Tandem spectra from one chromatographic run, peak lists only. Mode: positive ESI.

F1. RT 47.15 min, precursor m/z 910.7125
Mz: [283.1974, 283.9938, 312.3353, 493.5856, 628.5139, 648.6104, 649.6198, 650.6376, 651.5919, 667.5959, 726.5932, 767.8250, 811.0283, 826.7191, 850.6179, 881.3893, 892.5732, 893.6644]
abundance: [61, 17, 13, 11, 20, 24, 23, 100, 19, 14, 27, 13, 28, 24, 18, 18, 23, 21]

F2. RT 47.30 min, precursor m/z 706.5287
Mz: [183.9778, 184.9859, 185.9874, 633.4753]
abundance: [100, 23, 12, 5]

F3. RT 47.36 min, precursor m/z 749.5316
Mz: [184.0717, 301.0570, 313.3049, 362.2420, 363.2187, 364.4080, 471.3915, 550.5938, 563.5738, 564.6486, 584.0832, 651.6719, 675.7993, 676.5972, 682.9764, 717.9612, 731.5844, 740.8950]
abundance: [94, 14, 35, 20, 19, 17, 22, 100, 23, 65, 23, 17, 18, 46, 14, 24, 98, 29]

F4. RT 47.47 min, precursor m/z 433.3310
Mz: [85.0815, 99.0657, 127.0061, 141.0576, 148.9589, 210.9436, 223.1843, 275.1106, 289.0966, 293.1582, 307.2678, 319.1484, 320.9357, 322.9402, 375.4156, 397.4850, 415.4513, 416.4007]
abundance: [36, 16, 80, 74, 21, 4, 5, 100, 97, 26, 24, 8, 30, 25, 4, 8, 38, 20]

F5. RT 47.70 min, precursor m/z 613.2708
Mz: [239.1773, 269.2443, 327.2862, 340.1292, 594.7891, 596.1736]
abundance: [47, 5, 83, 26, 7, 100]

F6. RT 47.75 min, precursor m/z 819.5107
Mz: [124.9373, 176.9925, 184.0733, 463.2201, 481.2301, 515.2720, 537.2569, 819.5124]
abundance: [1, 1, 1, 11, 14, 1, 1, 100]

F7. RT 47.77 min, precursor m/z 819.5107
Mz: [463.2504, 464.2581, 481.2684, 634.6609, 801.7680]
abundance: [100, 14, 13, 6, 5]

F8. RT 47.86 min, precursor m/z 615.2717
Mz: [239.1932, 240.1880, 241.1717, 327.2632, 328.2674, 329.2897, 340.0835, 341.0620, 341.9928, 597.5894, 598.2754]
abundance: [28, 10, 10, 38, 39, 7, 6, 6, 11, 32, 100]

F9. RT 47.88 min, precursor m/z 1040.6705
Mz: [518.8650, 534.3466, 536.6362, 554.6964, 698.7280, 742.0161, 799.8399, 840.4983, 855.6671, 860.7742, 878.6829, 900.2579, 955.7187, 967.6318, 977.6903, 982.6902, 1002.7169, 1022.9276]
abundance: [6, 5, 55, 9, 5, 7, 5, 6, 5, 12, 26, 5, 11, 11, 6, 6, 5, 100]

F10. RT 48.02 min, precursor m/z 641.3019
Mz: [194.9482, 214.1982, 283.3497, 353.2581, 354.3585, 415.4487, 441.2872, 479.4445, 517.5930, 542.6037, 543.5988, 581.2457, 582.2610, 583.4105, 585.5458, 605.6672, 623.6550, 624.5994]
abundance: [14, 19, 20, 35, 20, 14, 22, 23, 62, 19, 21, 34, 12, 28, 100, 18, 99, 79]

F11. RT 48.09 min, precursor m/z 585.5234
Mz: [131.0225, 157.0786, 171.0848, 185.0141, 199.0813, 203.1116, 225.1834, 269.1616, 271.2867, 281.1868, 287.1866, 299.2298, 353.3082, 473.2724, 529.3633, 567.5969]
abundance: [5, 5, 8, 7, 5, 20, 4, 56, 7, 15, 11, 4, 6, 9, 100, 8]

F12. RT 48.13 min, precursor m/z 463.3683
Mz: [85.0548, 99.0323, 100.0605, 141.0498, 142.0777, 154.9840, 155.9640, 193.0072, 288.9591, 290.1115, 291.1557, 304.2120, 305.2618, 308.2574, 309.1737, 322.2271, 323.2789, 445.4784]
abundance: [64, 58, 38, 91, 78, 47, 45, 49, 42, 92, 85, 58, 74, 44, 90, 43, 61, 100]

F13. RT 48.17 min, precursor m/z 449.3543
Mz: [91.1057, 96.8916, 123.1170, 141.8255, 149.0232, 150.0266, 151.0277, 154.0532, 177.1613, 195.1625, 273.1547, 284.8194, 346.7687, 363.8077, 449.3564]
abundance: [5, 6, 7, 5, 100, 78, 27, 5, 5, 5, 5, 5, 5, 5, 82]

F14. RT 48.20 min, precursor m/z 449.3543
Mz: [85.0198, 86.1005, 99.0183, 100.1194, 141.0504, 142.0386, 143.1104, 148.9057, 150.0092, 150.9424, 289.1646, 290.1480, 291.1095, 307.2186, 308.1310, 309.1319, 413.3777, 431.4234]
abundance: [22, 14, 21, 13, 64, 49, 16, 19, 14, 7, 40, 87, 100, 6, 23, 24, 5, 37]

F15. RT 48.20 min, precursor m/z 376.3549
Mz: [90.9853, 114.1190, 159.9483, 206.1203, 217.1037, 270.1228, 304.3274, 376.3549]
abundance: [1, 1, 2, 1, 1, 2, 2, 100]

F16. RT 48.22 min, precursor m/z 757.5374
Mz: [155.0105, 184.0732, 185.0770, 186.0780, 290.2518, 299.8616, 339.2888, 342.3853, 356.3611, 468.1248, 574.4997, 611.6862, 628.0160, 634.5245, 648.5245]
abundance: [23, 100, 35, 18, 4, 5, 28, 5, 4, 4, 7, 5, 5, 5, 5]

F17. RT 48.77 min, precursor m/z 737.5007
Mz: [184.0475, 185.0938, 374.7718, 552.6360, 584.0636, 588.7068, 591.5668, 595.7303, 596.7180, 639.4974, 676.8267, 677.7203, 678.6310, 679.5862, 719.6818, 720.6830, 727.4407, 728.9744]
abundance: [64, 14, 12, 25, 12, 12, 12, 13, 100, 49, 12, 24, 17, 19, 51, 13, 13, 14]

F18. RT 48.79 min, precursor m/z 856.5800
Mz: [184.1001, 185.0852, 310.0346, 514.6196, 522.6055, 537.7636, 570.9443, 578.3799, 671.7260, 769.6789, 796.6630, 798.0126, 809.6171, 812.7473, 838.0098, 838.9113, 839.6456, 848.7524]
abundance: [100, 14, 11, 14, 13, 25, 14, 11, 30, 52, 33, 19, 13, 11, 14, 24, 11, 17]

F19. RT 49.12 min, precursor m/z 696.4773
Mz: [622.5135, 648.4347, 678.6799, 679.5232]
abundance: [7, 100, 12, 41]

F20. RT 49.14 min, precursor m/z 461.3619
Mz: [83.0932, 85.0161, 98.9996, 112.9705, 141.0214, 148.9241, 155.0235, 289.1104, 303.0988, 307.1684, 321.1818]
abundance: [5, 34, 41, 10, 82, 10, 72, 100, 94, 38, 28]

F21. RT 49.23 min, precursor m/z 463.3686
Mz: [84.9988, 99.0797, 141.0046, 142.0234, 155.0440, 156.0443, 289.1167, 290.0697, 291.0887, 295.0357, 303.0218, 304.1448, 305.1294, 308.2383, 322.1903, 323.1777, 351.0940, 445.3680]
abundance: [30, 58, 94, 62, 59, 54, 30, 74, 72, 39, 25, 87, 91, 25, 26, 41, 81, 100]

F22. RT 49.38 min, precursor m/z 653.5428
Mz: [145.0641, 149.0094, 159.0350, 173.0475, 199.0801, 211.1372, 213.1931, 265.1715, 297.2789, 339.3223, 341.3436, 342.3956, 343.3952, 371.4312, 529.5523, 579.5615, 635.4777, 636.5416]
abundance: [19, 18, 22, 27, 29, 17, 33, 25, 34, 23, 47, 100, 69, 37, 16, 15, 38, 35]

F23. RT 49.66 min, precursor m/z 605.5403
Mz: [149.1427, 247.2347, 248.2806, 265.2328, 267.3134, 321.3226, 489.4253, 513.8071, 517.5848, 529.6286, 531.6562, 532.6320, 545.6589, 546.7804, 547.6871, 549.5600, 587.6668, 588.6885]
abundance: [13, 39, 27, 99, 75, 20, 13, 10, 14, 11, 31, 12, 27, 12, 14, 23, 100, 17]

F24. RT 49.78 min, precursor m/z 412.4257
Mz: [282.3204, 301.1384, 352.3493, 394.4252, 395.4560]
abundance: [4, 31, 6, 100, 25]

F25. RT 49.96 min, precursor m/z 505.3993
Mz: [137.1384, 235.2978, 321.7445, 389.4556, 445.3456, 447.4793, 449.5250, 459.4133, 461.4860, 463.5231, 469.7232, 473.5229, 477.5807, 487.4561, 488.4476, 489.3227, 496.4824, 497.1258]
abundance: [6, 6, 5, 6, 14, 10, 6, 12, 10, 9, 21, 9, 16, 100, 35, 5, 9, 6]

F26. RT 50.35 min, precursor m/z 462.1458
Mz: [108.9181, 109.8679, 142.1574, 147.0655, 149.0448, 150.0439, 188.2258, 225.0435, 325.9875, 341.0175, 342.0182, 353.0109, 359.0285, 360.0292, 388.9729, 434.1951]
abundance: [5, 4, 4, 10, 34, 14, 5, 9, 12, 34, 100, 5, 19, 66, 4, 4]

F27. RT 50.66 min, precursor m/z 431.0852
Mz: [318.9618, 320.9541, 341.0789, 342.0480, 343.0325, 344.0984, 361.0222, 413.3853]
abundance: [14, 22, 17, 17, 100, 6, 14, 8]

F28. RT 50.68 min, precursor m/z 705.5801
Mz: [184.0286, 184.9972, 185.9600, 686.6601, 687.6357]
abundance: [100, 24, 9, 6, 12]

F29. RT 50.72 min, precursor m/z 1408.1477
Mz: [703.7203, 704.6724, 705.6495, 886.7703, 887.7273, 888.6990]
abundance: [91, 100, 16, 59, 76, 14]

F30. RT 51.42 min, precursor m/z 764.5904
Mz: [184.0734, 337.2736, 579.5300, 623.5037, 666.4608]
abundance: [100, 13, 5, 22, 9]

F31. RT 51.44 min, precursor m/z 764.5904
Mz: [184.0039, 578.7109, 579.6024, 623.5906, 666.5739, 706.5992]
abundance: [9, 5, 20, 100, 7, 93]

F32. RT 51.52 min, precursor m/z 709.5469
Mz: [184.0735, 185.0770, 186.0779]
abundance: [100, 40, 29]

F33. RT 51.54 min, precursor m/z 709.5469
Mz: [183.9865, 184.9610, 185.9698]
abundance: [100, 33, 25]

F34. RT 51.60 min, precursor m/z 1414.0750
Mz: [706.6012, 707.5454, 708.5403, 720.5814, 721.6124, 889.5962, 890.6433]
abundance: [89, 100, 15, 13, 15, 6, 7]

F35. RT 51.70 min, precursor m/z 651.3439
Mz: [277.2419, 295.2172, 321.9975, 341.3290, 633.6144, 634.3309]
abundance: [14, 97, 48, 5, 28, 100]

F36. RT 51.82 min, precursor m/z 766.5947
Mz: [95.0853, 146.9818, 184.0734, 185.0770, 339.2891, 340.2926, 341.2958, 561.4876, 583.4702, 625.5108]
abundance: [5, 29, 100, 5, 6, 9, 5, 13, 19, 13]

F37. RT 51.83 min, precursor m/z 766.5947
Mz: [184.0143, 583.5795, 623.6270, 624.6729, 625.6448, 707.5810, 708.6533]
abundance: [6, 7, 8, 14, 100, 42, 10]

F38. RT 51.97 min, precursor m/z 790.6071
Mz: [184.0084, 603.6405, 604.6917, 605.6525, 649.6332, 692.6548, 730.7050, 731.6164, 732.6827, 772.6562]
abundance: [28, 6, 10, 100, 24, 10, 5, 15, 97, 5]

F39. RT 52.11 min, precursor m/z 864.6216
Mz: [522.5902, 540.5711, 653.6851, 679.6669, 702.6668, 806.7045]
abundance: [6, 100, 7, 7, 11, 14]

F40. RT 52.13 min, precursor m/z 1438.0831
Mz: [706.6365, 720.6837, 732.6819, 746.6995, 889.6746, 915.7538, 1379.1577]
abundance: [90, 12, 100, 14, 5, 7, 6]

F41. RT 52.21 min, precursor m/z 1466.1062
Mz: [732.6466, 733.6396, 734.6364, 746.6522, 747.6371, 748.6355, 916.6830]
abundance: [77, 100, 34, 11, 15, 6, 7]

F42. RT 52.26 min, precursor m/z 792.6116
Mz: [146.9817, 184.0732, 587.4996, 609.4855, 694.4673]
abundance: [18, 100, 5, 14, 4]

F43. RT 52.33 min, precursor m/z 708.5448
Mz: [184.0734, 185.0770, 186.0777]
abundance: [100, 28, 13]

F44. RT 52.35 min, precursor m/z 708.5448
Mz: [184.0201, 185.0015, 185.9953]
abundance: [100, 27, 12]

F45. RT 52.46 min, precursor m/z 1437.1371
Mz: [705.0172, 705.6622, 732.5912, 746.6023, 915.6295]
abundance: [5, 61, 100, 10, 99]

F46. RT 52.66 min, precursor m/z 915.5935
Mz: [104.1068, 131.0858, 145.1010, 159.1172, 184.0735, 203.1779, 297.2573, 315.2683, 341.3051, 371.2942, 389.3046, 655.5659, 732.5583]
abundance: [5, 4, 6, 4, 100, 5, 19, 32, 47, 57, 7, 38, 5]

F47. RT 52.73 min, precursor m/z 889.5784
Mz: [283.0191, 284.0225, 285.0237, 606.5546, 607.5569]
abundance: [100, 28, 21, 6, 23]

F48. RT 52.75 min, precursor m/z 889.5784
Mz: [282.9459, 283.9435, 284.9593, 605.6226, 606.6423, 607.6103, 627.6694, 628.7064, 629.7060, 647.7370, 690.6395, 871.5286]
abundance: [91, 36, 18, 18, 13, 42, 10, 19, 100, 7, 5, 4]

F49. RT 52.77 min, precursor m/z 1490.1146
Mz: [732.6845, 746.6978, 758.0766, 758.7028, 772.6785, 915.7424, 941.7546, 1431.1704]
abundance: [99, 14, 4, 100, 15, 6, 6, 6]

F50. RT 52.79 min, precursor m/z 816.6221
Mz: [184.0256, 629.6464, 630.6155, 631.6501, 633.5638, 675.6592, 718.5527, 757.6672, 758.6133, 798.7755, 799.8178]
abundance: [21, 15, 18, 100, 4, 8, 8, 15, 24, 6, 8]

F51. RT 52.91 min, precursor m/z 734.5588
Mz: [183.9650, 184.9681, 185.9865]
abundance: [100, 29, 10]

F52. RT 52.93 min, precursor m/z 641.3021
Mz: [267.2285, 340.0421, 622.4507, 624.2039]
abundance: [62, 29, 5, 100]

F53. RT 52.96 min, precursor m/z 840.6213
Mz: [629.6314, 653.6282, 654.6714, 655.6534, 699.7603, 781.5308, 782.6611, 822.9293]
abundance: [5, 11, 21, 100, 15, 6, 65, 5]

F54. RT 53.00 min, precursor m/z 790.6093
Mz: [184.0052, 591.6378, 605.6433, 649.6331, 692.5568, 731.6076, 732.6658]
abundance: [35, 11, 38, 12, 6, 5, 100]

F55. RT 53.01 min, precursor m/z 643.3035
Mz: [267.2257, 269.3166, 340.0593, 341.0086, 342.0132, 625.6777, 626.3566]
abundance: [45, 19, 7, 7, 18, 25, 100]

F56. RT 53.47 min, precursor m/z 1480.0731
Mz: [720.6044, 721.6857, 722.7136, 734.6912, 735.6934, 736.6886, 758.7084, 759.7062, 760.7268, 772.7692, 773.7903, 774.7421, 903.8397, 904.8162, 942.7057, 1420.2616, 1421.2870]
abundance: [60, 82, 47, 8, 14, 7, 67, 100, 75, 10, 16, 7, 5, 6, 13, 5, 11]

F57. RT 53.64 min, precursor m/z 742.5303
Mz: [146.9819, 184.0735, 313.2739, 314.2775, 315.2802, 537.4881, 559.4695, 600.5078, 601.5107, 683.4625]
abundance: [31, 100, 13, 17, 8, 17, 20, 5, 36, 8]

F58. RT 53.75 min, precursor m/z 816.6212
Mz: [184.0732, 605.5500, 631.5643, 718.4890]
abundance: [100, 16, 10, 11]

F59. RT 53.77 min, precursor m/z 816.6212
Mz: [184.1127, 605.6713, 629.7097, 630.6743, 631.6866, 675.6631, 718.6033, 757.6110, 758.7056, 799.0063]
abundance: [10, 56, 6, 8, 100, 24, 10, 16, 22, 6]

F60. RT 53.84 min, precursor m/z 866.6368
Mz: [492.5223, 503.5148, 504.8809, 656.7173, 682.8098, 683.4994, 684.5673, 687.6039, 725.9266, 780.9147, 782.6769, 794.6501, 807.6590, 808.4936, 809.7424, 849.7273, 850.6558, 858.3422]
abundance: [7, 14, 9, 22, 62, 10, 12, 6, 7, 8, 30, 7, 23, 38, 100, 25, 12, 13]

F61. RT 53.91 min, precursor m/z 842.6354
Mz: [183.9958, 631.6580, 655.6398, 656.6761, 657.6678, 782.7042, 783.5905, 784.6559, 824.8176]
abundance: [27, 5, 15, 18, 100, 6, 15, 40, 4]

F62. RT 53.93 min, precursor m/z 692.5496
Mz: [184.0734, 185.0769, 186.0778, 692.5558]
abundance: [100, 22, 8, 11]

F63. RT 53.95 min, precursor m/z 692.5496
Mz: [183.9976, 184.9887, 186.0126]
abundance: [100, 29, 11]

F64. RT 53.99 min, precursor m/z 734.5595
Mz: [183.9957, 184.9922, 186.0141]
abundance: [100, 25, 10]

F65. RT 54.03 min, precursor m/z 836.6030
Mz: [184.0098, 185.0717, 651.6707, 749.6993, 754.6885]
abundance: [45, 13, 100, 6, 7]

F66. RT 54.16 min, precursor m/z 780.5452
Mz: [146.9820, 184.0735, 575.5040, 597.4856, 721.4781, 780.5508]
abundance: [35, 100, 21, 62, 32, 18]

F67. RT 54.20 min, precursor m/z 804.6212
Mz: [605.6475, 621.5667, 649.6339, 745.6288, 746.6800, 761.6558]
abundance: [100, 6, 29, 36, 35, 4]

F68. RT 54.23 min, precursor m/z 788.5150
Mz: [184.0072, 603.6326, 647.6129, 665.6684, 745.5763]
abundance: [16, 55, 100, 6, 96]

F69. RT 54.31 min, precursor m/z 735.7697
Mz: [350.2693, 361.3027, 368.4227, 369.4224, 376.2825, 387.3135, 718.6664]
abundance: [23, 11, 98, 100, 49, 11, 11]

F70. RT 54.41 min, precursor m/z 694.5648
Mz: [184.0733, 185.0768, 186.0775]
abundance: [100, 26, 12]

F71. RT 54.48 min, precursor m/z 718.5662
Mz: [183.9998, 185.0045, 185.9991, 577.5837]
abundance: [100, 19, 6, 17]

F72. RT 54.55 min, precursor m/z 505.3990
Mz: [237.1609, 335.4153, 355.1488, 397.3593, 405.4886, 409.6533, 421.9837, 439.5211, 449.4202, 459.6810, 487.5425, 488.5245, 496.0970, 497.0314]
abundance: [4, 6, 7, 5, 4, 6, 5, 4, 4, 6, 100, 25, 6, 16]

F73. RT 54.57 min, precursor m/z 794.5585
Mz: [146.9818, 184.0734, 185.0769, 186.0777, 589.5190, 611.5003, 735.4922]
abundance: [19, 100, 17, 4, 9, 19, 5]

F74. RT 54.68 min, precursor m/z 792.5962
Mz: [184.0238, 606.7068, 607.6818, 651.6537]
abundance: [70, 6, 21, 100]

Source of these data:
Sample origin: Homo sapiens
MS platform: LTQ Orbitrap Velos
Treatment: MERS-CoV expressing RFP infection
Material: Calu-3 2B4 cells
Method: lipidomics, positive mode
Time: 0 hours
Project: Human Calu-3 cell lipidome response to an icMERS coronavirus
